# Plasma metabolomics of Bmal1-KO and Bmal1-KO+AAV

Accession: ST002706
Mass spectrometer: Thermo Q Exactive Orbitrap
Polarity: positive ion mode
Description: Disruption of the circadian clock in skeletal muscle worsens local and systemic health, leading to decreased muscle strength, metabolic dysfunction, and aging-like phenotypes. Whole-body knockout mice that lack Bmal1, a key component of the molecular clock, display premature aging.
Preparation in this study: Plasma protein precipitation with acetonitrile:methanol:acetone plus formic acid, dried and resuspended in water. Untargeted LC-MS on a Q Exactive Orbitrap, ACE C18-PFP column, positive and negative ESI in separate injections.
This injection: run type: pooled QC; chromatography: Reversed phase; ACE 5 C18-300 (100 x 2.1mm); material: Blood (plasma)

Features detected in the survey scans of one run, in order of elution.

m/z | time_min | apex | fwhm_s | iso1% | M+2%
171.174 | 0.18 | 8.3e4 | 36 | - | -
144.110 | 0.18 | 6.1e4 | 27 | - | -
117.980 | 0.18 | 4.9e4 | 29 | - | -
222.156 | 0.19 | 8.3e4 | 36 | - | -
157.046 | 0.19 | 8.1e4 | 30 | - | -
211.169 | 0.19 | 4.9e4 | 32 | - | -
108.045 | 0.19 | 3.7e4 | 22 | - | -
153.091 | 0.19 | 3.5e5 | 36 | - | -
129.127 | 0.19 | 2.7e5 | 36 | - | -
125.060 | 0.19 | 2.4e5 | 36 | - | -
137.060 | 0.19 | 2.3e5 | 35 | - | -
117.055 | 0.19 | 1.9e5 | 35 | - | -
83.050 | 0.19 | 1.1e5 | 36 | - | -
71.050 | 0.19 | 8.0e4 | 35 | - | -
167.070 | 0.19 | 7.4e4 | 31 | - | -
159.101 | 0.19 | 6.5e4 | 24 | - | -
135.044 | 0.19 | 6.4e4 | 33 | - | -
173.117 | 0.19 | 6.0e4 | 29 | - | -
130.094 | 0.19 | 5.8e4 | 16 | - | -
90.055 | 0.19 | 5.7e4 | 36 | - | -
163.060 | 0.19 | 4.9e4 | 30 | - | -
154.130 | 0.19 | 4.8e4 | 33 | - | -
209.116 | 0.19 | 4.8e4 | 30 | - | -
143.034 | 0.19 | 4.4e4 | 28 | - | -
119.107 | 0.19 | 3.8e4 | 27 | - | -
115.050 | 0.19 | 3.6e4 | 29 | - | -
165.962 | 0.19 | 3.5e4 | 26 | - | -
183.080 | 0.20 | 1.5e5 | 36 | - | -
207.174 | 0.20 | 1.5e5 | 35 | - | -
197.153 | 0.20 | 8.3e4 | 36 | - | -
141.055 | 0.20 | 8.1e4 | 32 | - | -
209.153 | 0.20 | 8.0e4 | 34 | - | -
237.146 | 0.20 | 7.4e4 | 30 | - | -
195.101 | 0.20 | 6.9e4 | 32 | - | -
185.189 | 0.20 | 6.3e4 | 32 | - | -
183.137 | 0.20 | 6.0e4 | 36 | - | -
179.493 | 0.20 | 4.6e4 | 31 | - | -
114.956 | 0.20 | 4.3e4 | 25 | - | -
199.095 | 0.20 | 4.0e4 | 31 | - | -
213.184 | 0.20 | 3.6e4 | 28 | - | -
127.039 | 0.20 | 1.2e5 | 36 | - | -
167.143 | 0.20 | 7.1e4 | 36 | - | -
118.050 | 0.20 | 4.5e4 | 23 | - | -
200.172 | 0.20 | 4.2e4 | 31 | - | -
89.060 | 0.21 | 3.8e5 | 33 | - | -
103.039 | 0.21 | 3.2e5 | 34 | - | -
139.039 | 0.21 | 2.4e5 | 34 | - | -
115.112 | 0.21 | 2.2e5 | 36 | - | -
148.039 | 0.21 | 1.7e5 | 29 | - | -
235.168 | 0.21 | 1.7e5 | 37 | - | -
136.021 | 0.21 | 1.6e5 | 36 | - | -
107.950 | 0.21 | 1.6e5 | 35 | - | -
146.961 | 0.21 | 1.5e5 | 31 | - | -
149.059 | 0.21 | 1.3e5 | 36 | - | -
169.085 | 0.21 | 1.2e5 | 35 | - | -
131.070 | 0.21 | 1.2e5 | 32 | - | -
163.075 | 0.21 | 1.1e5 | 36 | - | -
93.070 | 0.21 | 9.8e4 | 35 | - | -
177.054 | 0.21 | 8.8e4 | 36 | - | -
107.070 | 0.21 | 8.3e4 | 35 | - | -
85.102 | 0.21 | 7.4e4 | 33 | - | -
173.079 | 0.21 | 6.8e4 | 32 | - | -
128.115 | 0.21 | 5.2e4 | 30 | - | -
181.158 | 0.21 | 4.2e4 | 33 | - | -
109.029 | 0.21 | 4.2e4 | 27 | - | -
120.044 | 0.21 | 3.9e4 | 28 | - | -
154.094 | 0.21 | 3.6e4 | 31 | - | -
226.097 | 0.21 | 3.6e4 | 30 | - | -
187.096 | 0.21 | 3.6e4 | 27 | - | -
122.068 | 0.21 | 3.4e4 | 31 | - | -
92.058 | 0.21 | 3.4e4 | 29 | - | -
85.029 | 0.21 | 2.5e5 | 34 | - | -
239.088 | 0.21 | 1.7e5 | 31 | - | -
171.100 | 0.21 | 1.4e5 | 37 | - | -
159.065 | 0.21 | 1.4e5 | 35 | - | -
253.179 | 0.21 | 1.4e5 | 36 | - | -
151.075 | 0.21 | 1.1e5 | 32 | - | -
149.096 | 0.21 | 9.7e4 | 36 | - | -
185.116 | 0.21 | 8.4e4 | 34 | - | -
88.040 | 0.21 | 8.3e4 | 33 | - | -
181.084 | 0.21 | 8.1e4 | 31 | - | -
149.044 | 0.21 | 7.9e4 | 36 | - | -
105.070 | 0.21 | 7.6e4 | 36 | - | -
181.122 | 0.21 | 7.1e4 | 35 | - | -
102.063 | 0.21 | 6.5e4 | 29 | - | -
223.132 | 0.21 | 6.4e4 | 31 | - | -
183.174 | 0.21 | 5.8e4 | 32 | - | -
156.110 | 0.21 | 4.5e4 | 30 | - | -
299.061 | 0.21 | 3.3e4 | 28 | - | -
129.052 | 0.21 | 2.7e5 | 29 | - | -
213.148 | 0.21 | 4.5e4 | 31 | - | -
157.083 | 0.22 | 3.0e5 | 31 | 9 | -
114.971 | 0.22 | 1.2e5 | 36 | - | -
124.047 | 0.22 | 8.5e4 | 29 | - | -
179.069 | 0.22 | 5.0e4 | 29 | - | -
254.948 | 0.22 | 4.4e4 | 29 | - | -
142.958 | 0.22 | 4.0e4 | 5 | - | -
115.039 | 0.22 | 1.5e5 | 34 | - | -
155.143 | 0.22 | 1.3e5 | 36 | - | -
73.029 | 0.22 | 1.0e5 | 24 | - | -
